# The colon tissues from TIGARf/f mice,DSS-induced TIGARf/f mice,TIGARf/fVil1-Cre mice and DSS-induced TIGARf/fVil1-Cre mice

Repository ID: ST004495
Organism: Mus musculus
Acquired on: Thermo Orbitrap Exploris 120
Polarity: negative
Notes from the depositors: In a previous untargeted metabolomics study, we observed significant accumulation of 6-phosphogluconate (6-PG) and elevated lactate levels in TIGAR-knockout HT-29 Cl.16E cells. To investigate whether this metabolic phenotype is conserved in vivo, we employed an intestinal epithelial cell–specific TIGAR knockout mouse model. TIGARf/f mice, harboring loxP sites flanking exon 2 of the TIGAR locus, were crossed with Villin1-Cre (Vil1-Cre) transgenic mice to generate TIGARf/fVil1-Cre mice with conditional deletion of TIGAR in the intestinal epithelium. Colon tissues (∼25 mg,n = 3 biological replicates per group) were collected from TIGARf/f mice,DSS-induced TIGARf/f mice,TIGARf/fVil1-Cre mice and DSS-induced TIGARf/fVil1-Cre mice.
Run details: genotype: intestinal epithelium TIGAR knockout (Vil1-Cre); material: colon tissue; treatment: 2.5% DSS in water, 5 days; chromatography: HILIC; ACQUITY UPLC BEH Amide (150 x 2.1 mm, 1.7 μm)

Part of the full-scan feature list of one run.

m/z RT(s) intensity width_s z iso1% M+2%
269.055 291 1.5e5 2 - - -
120.032 292 3.3e5 4 - - -
116.929 293 3.8e5 4 - - -
112.986 294 8.9e5 9 - - -
116.973 294 2.0e5 6 - - -
87.045 294 2.0e5 2 - - -
151.061 294 1.6e5 3 - - -
120.032 295 3.4e5 6 - - -
143.991 295 2.8e5 19 - - -
223.020 295 1.9e5 22 - - -
89.024 295 5.7e5 9 - - -
189.067 295 4.1e5 7 1 12 -
299.006 296 5.5e5 23 - - -
242.078 296 1.1e6 2 1 10 -
158.939 296 5.5e5 17 - - -
109.041 296 2.0e5 3 - - -
305.023 296 2.3e5 18 - - -
112.986 297 9.2e5 2 - - -
116.929 297 3.7e5 5 - - -
188.083 298 2.6e5 9 - - -
83.025 298 1.8e5 6 - - -
229.069 298 1.3e6 2 1 9 -
188.018 298 6.6e5 2 1 5 -
261.029 298 5.6e5 2 1 10 -
215.073 298 3.1e5 2 1 10 -
160.999 298 2.4e5 2 - - -
343.032 298 2.2e5 2 1 11 -
185.963 298 1.8e5 2 - - -
243.062 300 4.7e5 2 1 12 -
215.054 300 1.7e5 1 - - -
171.947 300 1.3e6 2 - - -
155.952 301 4.0e5 5 - - -
91.029 301 8.6e5 1 - - -
99.926 301 2.6e5 5 - - -
171.015 301 2.8e5 5 - - -
261.047 301 2.1e5 3 - - -
225.957 301 1.9e5 5 - - -
115.021 301 1.3e6 3 - - -
396.218 301 2.6e5 58 - - -
189.034 301 2.1e5 2 - - -
307.035 302 1.1e6 2 1 9 -
217.012 302 8.6e5 3 - - -
389.037 302 4.9e5 3 - - -
114.024 302 3.9e5 2 - - -
395.054 302 2.0e5 3 - - -
501.051 302 2.0e5 3 - - -
205.963 302 1.7e5 6 - - -
279.999 302 1.6e5 3 - - -
71.014 302 1.1e6 3 - - -
146.983 302 4.4e5 5 - - -
244.968 302 3.8e5 5 - - -
112.923 302 3.5e5 20 - - -
419.048 302 2.1e5 3 - - -
148.980 302 1.6e5 5 - - -
425.065 302 1.6e5 3 - - -
313.052 302 5.1e5 3 - - -
199.978 302 2.9e5 4 - - -
359.026 302 2.8e5 4 - - -
291.057 302 1.8e5 2 - - -
203.087 303 4.9e5 4 - - -
93.021 303 2.5e5 52 - - -
257.984 303 2.4e5 5 - - -
236.079 303 2.0e5 2 - - -
174.963 303 1.8e5 4 - - -
114.921 303 1.8e5 16 - - -
120.032 303 3.8e5 9 - - -
173.963 303 1.3e6 5 - - -
73.029 303 8.6e5 1 - - -
241.974 303 1.9e5 5 - - -
200.061 303 1.8e5 2 - - -
360.110 303 1.7e5 3 - - -
204.965 303 2.0e5 6 - - -
354.129 303 1.7e5 4 - - -
125.043 303 1.6e5 1 - - -
112.986 304 1.2e6 6 - - -
201.058 304 7.4e5 2 - - -
215.054 304 2.5e5 2 - - -
329.016 304 2.2e5 4 - - -
152.072 304 3.4e5 6 - - -
426.082 304 1.9e5 6 - - -
110.061 305 4.0e5 5 - - -
124.040 305 3.6e5 5 - - -
344.017 305 1.8e5 5 - - -
98.025 305 8.3e5 1 - - -
184.062 305 5.7e5 6 - - -
140.072 305 2.0e5 5 - - -
342.019 305 1.6e5 7 - - -
119.035 305 3.5e5 9 - - -
380.119 305 1.8e5 4 - - -
112.986 305 1.4e6 8 1 4 -
312.130 305 3.7e5 2 1 15 -
348.104 305 2.9e5 7 - - -
164.072 306 1.3e6 5 - - -
222.098 306 9.5e5 3 1 10 -
285.094 306 2.5e5 2 - - -
246.075 306 1.9e5 5 - - -
258.075 306 6.5e5 2 1 8 26
142.999 306 1.6e5 5 - - -
321.130 307 2.3e5 2 - - -
347.109 307 1.7e5 8 - - -
